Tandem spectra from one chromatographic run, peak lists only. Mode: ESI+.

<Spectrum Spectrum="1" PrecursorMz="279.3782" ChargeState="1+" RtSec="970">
<Mz>145.180 149.153 187.117 201.115 205.136 219.175 233.278 243.125 261.058</Mz>
<i>4 99 3 10 37 100 6 8 6</i>
</Spectrum>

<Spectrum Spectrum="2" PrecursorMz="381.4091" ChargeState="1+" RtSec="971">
<Mz>181.162 197.177 199.162 201.150 215.193 225.185 243.185 261.177 275.190 293.202</Mz>
<i>61 45 26 25 68 38 100 95 52 26</i>
</Spectrum>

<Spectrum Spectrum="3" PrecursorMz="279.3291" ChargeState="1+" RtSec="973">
<Mz>149.110 163.086 169.149 201.109 205.086 219.161 223.113</Mz>
<i>88 5 4 16 43 100 8</i>
</Spectrum>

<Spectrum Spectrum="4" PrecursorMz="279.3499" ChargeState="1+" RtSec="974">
<Mz>149.135 171.054 201.134 205.177 215.255 217.242 219.170 219.929 223.179 261.092</Mz>
<i>67 4 14 40 5 3 100 4 4 5</i>
</Spectrum>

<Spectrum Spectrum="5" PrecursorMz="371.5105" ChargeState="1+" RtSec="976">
<Mz>129.173 147.172 241.253 259.283 283.211 329.986 347.822 355.177</Mz>
<i>100 47 12 31 3 3 5 4</i>
</Spectrum>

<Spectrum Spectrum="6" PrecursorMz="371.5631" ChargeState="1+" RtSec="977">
<Mz>129.149 147.158 240.980 241.249 259.248 355.071</Mz>
<i>100 78 3 11 32 5</i>
</Spectrum>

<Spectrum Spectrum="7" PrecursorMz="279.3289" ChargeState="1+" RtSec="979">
<Mz>139.148 149.129 187.203 201.144 205.135 219.124 243.182 261.285</Mz>
<i>3 63 4 18 20 100 7 5</i>
</Spectrum>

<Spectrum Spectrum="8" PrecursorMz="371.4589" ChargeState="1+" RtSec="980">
<Mz>113.084 137.179 148.012 241.177 258.845 259.218 269.336 353.419 355.076</Mz>
<i>8 7 3 100 27 95 19 10 39</i>
</Spectrum>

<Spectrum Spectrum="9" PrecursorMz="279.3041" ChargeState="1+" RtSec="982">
<Mz>149.119 187.242 201.180 205.179 219.123 238.117 243.149</Mz>
<i>39 5 20 22 100 4 10</i>
</Spectrum>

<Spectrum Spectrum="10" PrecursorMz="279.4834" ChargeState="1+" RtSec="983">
<Mz>149.129 201.138 205.159 215.143 219.145 243.176 245.094 261.098</Mz>
<i>61 17 27 6 100 11 4 10</i>
</Spectrum>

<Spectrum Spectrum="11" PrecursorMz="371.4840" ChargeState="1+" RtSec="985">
<Mz>129.146 147.167 241.260 258.932 259.271 355.008 355.235</Mz>
<i>100 77 24 6 31 5 5</i>
</Spectrum>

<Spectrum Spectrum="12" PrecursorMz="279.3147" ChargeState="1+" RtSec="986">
<Mz>149.125 173.073 174.930 201.121 205.139 215.195 219.116 233.139 261.207</Mz>
<i>100 8 5 10 27 8 96 6 7</i>
</Spectrum>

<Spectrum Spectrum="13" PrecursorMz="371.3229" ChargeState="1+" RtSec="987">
<Mz>129.173 241.245 259.268 353.898</Mz>
<i>100 12 48 3</i>
</Spectrum>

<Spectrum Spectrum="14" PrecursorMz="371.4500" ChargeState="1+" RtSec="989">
<Mz>129.156 147.174 240.837 241.239 259.238 355.117</Mz>
<i>100 36 10 28 50 8</i>
</Spectrum>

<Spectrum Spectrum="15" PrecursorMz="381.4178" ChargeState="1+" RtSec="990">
<Mz>181.234 187.198 197.221 199.176 215.172 225.202 243.211 247.216 261.201 275.264</Mz>
<i>27 18 34 27 67 37 100 15 63 25</i>
</Spectrum>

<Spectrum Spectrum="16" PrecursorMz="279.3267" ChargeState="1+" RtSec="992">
<Mz>149.122 173.211 191.094 201.073 204.806 205.137 219.130 261.242</Mz>
<i>73 5 3 13 6 14 100 3</i>
</Spectrum>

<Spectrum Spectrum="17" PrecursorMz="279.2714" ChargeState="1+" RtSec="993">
<Mz>149.114 176.992 191.117 201.127 205.130 215.197 219.105 233.242 261.176</Mz>
<i>37 4 4 18 28 6 100 4 11</i>
</Spectrum>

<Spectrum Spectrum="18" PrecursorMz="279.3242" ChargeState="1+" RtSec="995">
<Mz>149.103 201.012 201.221 204.151 205.109 219.147 223.119 243.133 251.117 261.169</Mz>
<i>71 6 7 5 28 100 6 8 4 13</i>
</Spectrum>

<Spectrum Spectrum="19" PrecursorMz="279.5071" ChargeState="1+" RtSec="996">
<Mz>149.101 201.100 205.127 219.123</Mz>
<i>43 21 24 100</i>
</Spectrum>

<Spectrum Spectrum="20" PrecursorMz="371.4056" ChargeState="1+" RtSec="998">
<Mz>130.168 147.164 241.213 259.258 264.304 314.665 343.051 355.134</Mz>
<i>6 100 37 67 3 5 6 9</i>
</Spectrum>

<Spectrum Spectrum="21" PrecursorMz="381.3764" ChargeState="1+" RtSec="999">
<Mz>181.191 187.230 197.177 199.241 215.178 225.194 243.195 247.144 261.187 275.204</Mz>
<i>26 18 31 18 50 26 100 15 55 17</i>
</Spectrum>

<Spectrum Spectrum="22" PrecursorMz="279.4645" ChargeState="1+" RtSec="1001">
<Mz>149.141 191.122 201.093 205.138 219.151 261.170</Mz>
<i>67 4 20 36 100 6</i>
</Spectrum>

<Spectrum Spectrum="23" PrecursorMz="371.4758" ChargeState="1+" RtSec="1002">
<Mz>129.174 147.147 241.241 259.232</Mz>
<i>100 47 19 39</i>
</Spectrum>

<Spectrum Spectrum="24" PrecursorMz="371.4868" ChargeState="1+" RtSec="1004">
<Mz>129.152 147.178 217.211 223.231 241.206 259.199</Mz>
<i>100 57 3 3 18 20</i>
</Spectrum>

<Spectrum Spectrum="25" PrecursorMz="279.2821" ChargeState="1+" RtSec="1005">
<Mz>149.131 187.135 201.086 205.084 219.118 243.249</Mz>
<i>58 4 17 20 100 3</i>
</Spectrum>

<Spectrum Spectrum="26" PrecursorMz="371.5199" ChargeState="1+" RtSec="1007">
<Mz>147.160 241.253 259.246 287.242 355.117</Mz>
<i>100 24 55 6 11</i>
</Spectrum>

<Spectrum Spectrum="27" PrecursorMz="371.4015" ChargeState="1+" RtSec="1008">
<Mz>129.150 147.169 241.223 259.257 268.992 325.273 355.108</Mz>
<i>100 49 13 37 4 3 7</i>
</Spectrum>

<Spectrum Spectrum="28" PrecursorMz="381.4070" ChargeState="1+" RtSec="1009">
<Mz>173.147 181.177 197.203 199.211 201.103 215.160 225.142 243.162 261.193 275.165</Mz>
<i>18 27 61 30 15 64 43 100 83 32</i>
</Spectrum>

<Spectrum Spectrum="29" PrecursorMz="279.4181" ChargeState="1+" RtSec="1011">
<Mz>149.126 167.060 189.055 195.247 204.767 205.156 219.129</Mz>
<i>53 4 4 3 4 34 100</i>
</Spectrum>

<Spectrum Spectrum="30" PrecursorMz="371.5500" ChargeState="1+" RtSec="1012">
<Mz>129.169 147.143 241.254 259.205 330.180 355.028 355.314</Mz>
<i>100 47 36 37 4 3 5</i>
</Spectrum>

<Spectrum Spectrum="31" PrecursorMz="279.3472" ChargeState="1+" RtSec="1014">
<Mz>149.103 167.076 173.210 201.164 205.151 219.142 249.211 261.173</Mz>
<i>73 4 3 11 20 100 5 6</i>
</Spectrum>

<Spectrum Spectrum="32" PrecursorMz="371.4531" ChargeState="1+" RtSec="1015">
<Mz>129.171 147.153 147.863 241.227 259.227</Mz>
<i>100 62 6 18 51</i>
</Spectrum>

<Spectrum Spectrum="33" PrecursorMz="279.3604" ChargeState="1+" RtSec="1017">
<Mz>149.113 175.054 201.109 205.115 215.117 219.124 248.179 261.212</Mz>
<i>77 4 12 23 5 100 5 7</i>
</Spectrum>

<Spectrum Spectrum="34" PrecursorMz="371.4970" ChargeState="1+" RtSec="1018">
<Mz>147.177 227.242 241.213 259.235 283.243 325.898 354.211 355.136</Mz>
<i>100 3 34 65 3 4 9 23</i>
</Spectrum>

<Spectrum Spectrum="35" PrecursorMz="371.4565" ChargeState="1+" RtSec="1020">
<Mz>129.169 147.177 241.224 259.257 355.056 355.284</Mz>
<i>100 66 22 52 5 5</i>
</Spectrum>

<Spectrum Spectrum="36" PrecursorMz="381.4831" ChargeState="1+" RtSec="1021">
<Mz>179.163 181.170 183.157 197.213 215.157 225.206 243.189 261.179 275.225 279.157</Mz>
<i>14 27 13 44 100 32 81 74 39 12</i>
</Spectrum>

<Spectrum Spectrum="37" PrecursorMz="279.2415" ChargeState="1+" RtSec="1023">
<Mz>149.122 205.143 219.112 261.141</Mz>
<i>37 26 100 5</i>
</Spectrum>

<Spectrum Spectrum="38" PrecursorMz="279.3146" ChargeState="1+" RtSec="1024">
<Mz>149.126 201.121 204.767 205.120 219.115 237.179 243.180</Mz>
<i>58 9 4 19 100 5 4</i>
</Spectrum>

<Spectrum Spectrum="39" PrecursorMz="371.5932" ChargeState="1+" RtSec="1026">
<Mz>129.163 130.148 147.142 234.179 241.250 259.246 283.930 355.157</Mz>
<i>100 3 47 4 20 38 4 12</i>
</Spectrum>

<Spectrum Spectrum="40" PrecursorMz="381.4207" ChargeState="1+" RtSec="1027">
<Mz>181.193 197.182 201.215 215.189 225.164 233.097 243.168 247.193 261.158 275.220</Mz>
<i>23 48 28 98 46 22 100 18 66 29</i>
</Spectrum>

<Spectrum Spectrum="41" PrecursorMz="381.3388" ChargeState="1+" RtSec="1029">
<Mz>173.213 181.185 197.182 205.179 215.168 225.166 243.164 261.202 275.227 279.250</Mz>
<i>31 26 33 26 54 48 100 98 47 24</i>
</Spectrum>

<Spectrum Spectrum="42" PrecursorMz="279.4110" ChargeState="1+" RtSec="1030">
<Mz>149.120 201.069 204.930 205.171 219.108 220.086 242.888 261.202</Mz>
<i>73 16 8 13 100 4 7 14</i>
</Spectrum>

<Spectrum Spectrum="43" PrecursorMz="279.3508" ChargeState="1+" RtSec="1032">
<Mz>149.138 159.148 167.211 189.211 201.115 205.131 215.086 217.086 219.155 223.162</Mz>
<i>46 6 4 3 12 37 4 4 100 5</i>
</Spectrum>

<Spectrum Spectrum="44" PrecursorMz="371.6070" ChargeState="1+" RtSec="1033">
<Mz>147.189 202.992 223.237 241.144 259.297 266.117 272.054 315.273 352.890 355.130</Mz>
<i>100 4 4 48 52 3 6 6 6 16</i>
</Spectrum>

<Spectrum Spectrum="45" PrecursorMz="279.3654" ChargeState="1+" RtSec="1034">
<Mz>149.134 183.117 201.195 205.133 215.186 219.114 261.194</Mz>
<i>90 4 12 32 9 100 8</i>
</Spectrum>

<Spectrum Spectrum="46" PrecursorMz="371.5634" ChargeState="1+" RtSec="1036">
<Mz>129.171 147.176 241.270 259.250 355.148</Mz>
<i>100 53 20 18 4</i>
</Spectrum>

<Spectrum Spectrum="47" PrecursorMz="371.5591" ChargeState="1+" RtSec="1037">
<Mz>129.174 147.181 241.232 259.200 355.139</Mz>
<i>100 51 19 28 7</i>
</Spectrum>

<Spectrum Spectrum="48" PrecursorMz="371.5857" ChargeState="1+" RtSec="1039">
<Mz>129.170 147.169 241.225 259.244 285.022 355.137</Mz>
<i>100 61 18 39 4 11</i>
</Spectrum>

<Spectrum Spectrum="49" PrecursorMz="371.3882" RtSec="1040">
<Mz>129.155 147.147 240.849 241.261 259.241 263.117 265.148 355.073</Mz>
<i>100 67 6 27 49 3 4 13</i>
</Spectrum>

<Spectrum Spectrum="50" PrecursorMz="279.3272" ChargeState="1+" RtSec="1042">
<Mz>149.102 201.095 204.842 205.121 211.148 219.151 222.117 243.127 261.211 263.242</Mz>
<i>100 12 11 51 3 86 5 8 5 3</i>
</Spectrum>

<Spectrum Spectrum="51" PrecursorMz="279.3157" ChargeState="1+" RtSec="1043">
<Mz>149.117 159.117 167.023 201.113 205.136 219.117 237.242 243.132 261.224</Mz>
<i>82 3 4 15 51 100 3 4 5</i>
</Spectrum>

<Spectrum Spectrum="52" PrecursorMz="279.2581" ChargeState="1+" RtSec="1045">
<Mz>149.137 187.148 201.139 203.117 205.133 219.139 241.179 261.190</Mz>
<i>65 4 11 3 25 100 5 14</i>
</Spectrum>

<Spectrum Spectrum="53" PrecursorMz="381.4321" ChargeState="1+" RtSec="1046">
<Mz>163.159 181.192 197.155 199.174 215.164 225.122 243.176 247.153 261.191 275.190</Mz>
<i>20 37 66 24 74 28 100 18 88 47</i>
</Spectrum>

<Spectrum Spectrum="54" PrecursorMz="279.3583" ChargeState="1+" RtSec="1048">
<Mz>149.161 173.146 201.088 201.929 204.244 205.133 215.236 219.171 261.304</Mz>
<i>55 3 22 3 3 42 5 100 4</i>
</Spectrum>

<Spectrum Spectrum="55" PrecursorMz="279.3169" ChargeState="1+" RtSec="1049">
<Mz>149.079 167.086 201.080 205.170 219.110 238.086</Mz>
<i>69 3 6 30 100 7</i>
</Spectrum>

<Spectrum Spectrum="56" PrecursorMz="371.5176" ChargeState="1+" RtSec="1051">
<Mz>131.148 147.149 240.859 241.242 259.258 283.273 316.305 330.116 346.024 355.133</Mz>
<i>10 100 7 40 83 7 7 5 6 11</i>
</Spectrum>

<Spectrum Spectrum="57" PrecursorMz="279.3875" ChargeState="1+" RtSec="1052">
<Mz>149.130 175.210 201.164 205.094 219.125 223.180 235.210 238.023 261.147</Mz>
<i>86 3 6 26 100 6 6 5 6</i>
</Spectrum>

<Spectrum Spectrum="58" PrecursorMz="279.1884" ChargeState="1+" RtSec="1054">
<Mz>149.106 167.190 187.242 201.130 205.091 215.089 219.130 223.136 241.764 263.255</Mz>
<i>87 6 5 13 41 6 100 5 8 4</i>
</Spectrum>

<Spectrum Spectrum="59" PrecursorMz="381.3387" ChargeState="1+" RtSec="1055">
<Mz>169.201 181.134 197.202 201.156 215.201 225.161 243.187 261.125 275.171 293.243</Mz>
<i>16 34 45 23 97 40 100 60 44 22</i>
</Spectrum>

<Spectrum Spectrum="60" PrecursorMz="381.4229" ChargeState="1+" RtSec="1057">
<Mz>181.155 187.209 197.198 199.221 201.182 215.189 225.150 243.181 261.173 275.208</Mz>
<i>36 25 36 27 30 100 40 97 88 51</i>
</Spectrum>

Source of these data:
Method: positive mode, ion trap
Run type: blank
Project: C.lacinia e T. diversifolia
